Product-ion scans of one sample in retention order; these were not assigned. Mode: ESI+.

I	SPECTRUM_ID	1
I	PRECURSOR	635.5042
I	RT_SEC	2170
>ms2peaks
(146.1000;28)
(184.0714;43)
(191.0195;28)
(195.8090;28)
(212.1463;27)
(226.2248;37)
(277.1495;31)
(305.8689;31)
(311.1285;28)
(355.2605;39)
(400.1782;33)
(495.4510;27)
(597.2661;31)
(635.4990;100)

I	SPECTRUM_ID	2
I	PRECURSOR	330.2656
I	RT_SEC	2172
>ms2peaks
(91.0519;59)
(131.0865;49)
(145.1042;61)
(147.1256;55)
(201.1506;55)
(213.1234;51)
(250.1539;80)
(251.2401;51)
(279.2341;91)
(279.2589;66)
(293.2359;76)
(295.9834;58)
(312.2559;100)
(312.3221;52)

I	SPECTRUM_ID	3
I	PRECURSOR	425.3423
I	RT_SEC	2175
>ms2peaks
(149.1317;53)
(173.1538;39)
(177.0884;37)
(177.1678;45)
(225.1668;37)
(232.1301;43)
(240.9062;37)
(241.1964;38)
(290.2126;36)
(357.6861;36)
(364.2443;36)
(392.3007;38)
(407.3256;40)
(423.2688;100)

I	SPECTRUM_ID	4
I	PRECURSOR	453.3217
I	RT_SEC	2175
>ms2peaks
(115.0322;14)
(174.9910;14)
(191.1949;18)
(195.9894;21)
(202.1261;15)
(207.0047;15)
(279.1651;15)
(280.2992;15)
(297.1023;15)
(313.2744;14)
(412.2639;18)
(450.2849;16)
(451.2895;21)
(453.3165;100)

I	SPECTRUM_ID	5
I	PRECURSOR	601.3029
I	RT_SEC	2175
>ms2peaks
(121.1051;71)
(168.0281;72)
(221.2248;71)
(224.1624;74)
(263.2297;81)
(265.2466;93)
(339.3060;82)
(358.1827;72)
(425.2656;96)
(430.2856;81)
(502.4138;74)
(598.8937;74)
(599.4724;72)
(599.5045;100)

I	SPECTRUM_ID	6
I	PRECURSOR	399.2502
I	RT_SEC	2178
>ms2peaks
(94.0707;39)
(117.0675;40)
(192.1839;40)
(199.0764;47)
(203.0253;42)
(243.0940;40)
(264.1153;42)
(317.0951;44)
(343.2081;47)
(353.2076;41)
(369.2645;45)
(381.3094;42)
(397.2286;58)
(397.3341;100)

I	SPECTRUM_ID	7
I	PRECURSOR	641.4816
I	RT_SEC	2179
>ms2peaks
(145.0588;8)
(199.1229;8)
(276.1740;7)
(321.2369;7)
(326.2816;7)
(343.2222;100)
(344.2213;12)
(495.4600;7)
(496.4475;12)
(553.2974;7)
(601.4594;9)
(638.5663;8)
(639.3644;11)
(639.4987;28)

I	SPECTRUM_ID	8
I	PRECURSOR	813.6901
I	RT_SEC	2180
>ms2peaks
(124.1263;23)
(184.0707;100)
(209.8502;27)
(260.2292;21)
(276.2665;21)
(318.3958;24)
(342.2472;26)
(343.2116;23)
(353.2223;21)
(439.8383;24)
(642.9417;23)
(810.5256;30)
(811.6377;22)
(813.6916;48)

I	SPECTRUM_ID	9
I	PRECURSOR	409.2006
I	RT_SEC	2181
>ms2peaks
(149.1245;25)
(174.0877;30)
(184.0777;27)
(243.2053;27)
(264.2718;28)
(297.3190;31)
(316.6558;40)
(343.2269;54)
(343.2924;27)
(344.2200;41)
(390.7750;30)
(398.7951;27)
(399.8322;29)
(409.1969;100)

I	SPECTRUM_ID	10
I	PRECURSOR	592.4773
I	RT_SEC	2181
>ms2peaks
(122.9394;37)
(137.0677;40)
(155.1032;53)
(173.1367;44)
(206.1050;45)
(207.0911;38)
(214.1260;40)
(295.2449;43)
(357.0742;39)
(364.1806;38)
(576.4424;100)
(577.4485;40)
(589.3487;48)
(590.4694;42)

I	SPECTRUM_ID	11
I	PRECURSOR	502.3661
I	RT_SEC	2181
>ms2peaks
(133.0768;69)
(186.1102;64)
(235.1304;83)
(268.1470;65)
(325.2368;64)
(353.2520;64)
(373.1141;63)
(387.6955;81)
(434.1849;63)
(498.9445;63)
(499.3022;63)
(499.3416;100)
(499.3725;78)
(500.3724;64)

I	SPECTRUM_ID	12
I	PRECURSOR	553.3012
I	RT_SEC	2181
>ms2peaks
(95.0858;32)
(107.0814;30)
(109.1012;32)
(183.1221;34)
(195.8062;35)
(308.2661;31)
(339.2958;31)
(356.2706;34)
(483.2711;31)
(536.5005;38)
(550.6201;37)
(551.3583;100)
(551.6365;31)
(553.3052;56)

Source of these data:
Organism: Mus musculus
Instrument: maXis
Sample: material: feces
Project: Autism MIA mouse model 20140808
MassIVE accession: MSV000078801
